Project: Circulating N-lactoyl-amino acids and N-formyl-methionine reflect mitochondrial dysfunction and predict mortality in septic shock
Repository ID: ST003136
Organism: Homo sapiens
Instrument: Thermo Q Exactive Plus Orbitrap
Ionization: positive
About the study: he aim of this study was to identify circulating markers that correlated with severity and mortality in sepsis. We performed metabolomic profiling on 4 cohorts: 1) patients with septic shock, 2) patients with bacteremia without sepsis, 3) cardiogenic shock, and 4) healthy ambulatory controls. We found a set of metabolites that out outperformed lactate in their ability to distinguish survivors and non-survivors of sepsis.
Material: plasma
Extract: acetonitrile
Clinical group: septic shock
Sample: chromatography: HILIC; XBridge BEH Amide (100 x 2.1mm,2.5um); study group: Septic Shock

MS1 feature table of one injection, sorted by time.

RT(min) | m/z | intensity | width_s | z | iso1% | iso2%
3.56 | 258.170 | 2.5e5 | 10 | 1 | 15 | -
3.56 | 133.032 | 2.3e5 | 10 | - | - | -
3.56 | 581.308 | 1.8e5 | 6 | 1 | 30 | -
3.56 | 142.123 | 1.6e5 | 7 | - | - | -
3.56 | 154.072 | 1.2e5 | 10 | - | - | -
3.56 | 459.288 | 1.1e5 | 9 | - | - | -
3.56 | 599.319 | 9.5e4 | 6 | - | - | -
3.56 | 174.077 | 9.1e4 | 9 | - | - | -
3.56 | 207.049 | 7.0e4 | 7 | - | - | -
3.56 | 133.072 | 5.3e4 | 6 | - | - | -
3.56 | 337.273 | 4.9e4 | 7 | - | - | -
3.58 | 528.316 | 2.0e5 | 6 | 1 | 31 | -
3.58 | 497.293 | 1.9e5 | 7 | 1 | 28 | -
3.58 | 579.292 | 1.3e5 | 6 | - | - | -
3.58 | 485.268 | 1.3e5 | 6 | - | - | -
3.58 | 597.303 | 1.1e5 | 6 | - | - | -
3.58 | 504.332 | 7.3e4 | 7 | - | - | -
3.60 | 342.044 | 9.1e5 | 21 | - | - | -
3.60 | 227.175 | 7.6e5 | 6 | 1 | 13 | -
3.60 | 177.043 | 7.6e5 | 23 | - | - | -
3.60 | 285.047 | 6.4e5 | 21 | - | - | -
3.60 | 91.054 | 5.0e5 | 11 | - | - | -
3.60 | 182.067 | 4.6e5 | 7 | 1 | 6 | -
3.60 | 287.044 | 4.0e5 | 22 | - | - | -
3.60 | 283.050 | 3.8e5 | 21 | - | - | -
3.60 | 112.051 | 2.3e5 | 9 | - | - | -
3.60 | 181.037 | 2.2e5 | 21 | - | - | -
3.60 | 344.041 | 2.0e5 | 21 | - | - | -
3.60 | 303.170 | 2.0e5 | 9 | 1 | 28 | -
3.60 | 559.362 | 1.3e5 | 8 | 1 | 37 | -
3.60 | 232.043 | 1.3e5 | 25 | - | - | -
3.60 | 289.041 | 1.2e5 | 19 | - | - | -
3.60 | 339.047 | 1.2e5 | 17 | - | - | -
3.60 | 710.069 | 1.1e5 | 25 | - | - | -
3.60 | 589.301 | 1.0e5 | 12 | - | - | -
3.60 | 230.046 | 1.0e5 | 21 | - | - | -
3.60 | 169.133 | 9.5e4 | 7 | - | - | -
3.60 | 192.069 | 9.0e4 | 18 | - | - | -
3.60 | 482.347 | 8.0e4 | 6 | - | - | -
3.60 | 101.060 | 7.2e4 | 9 | - | - | -
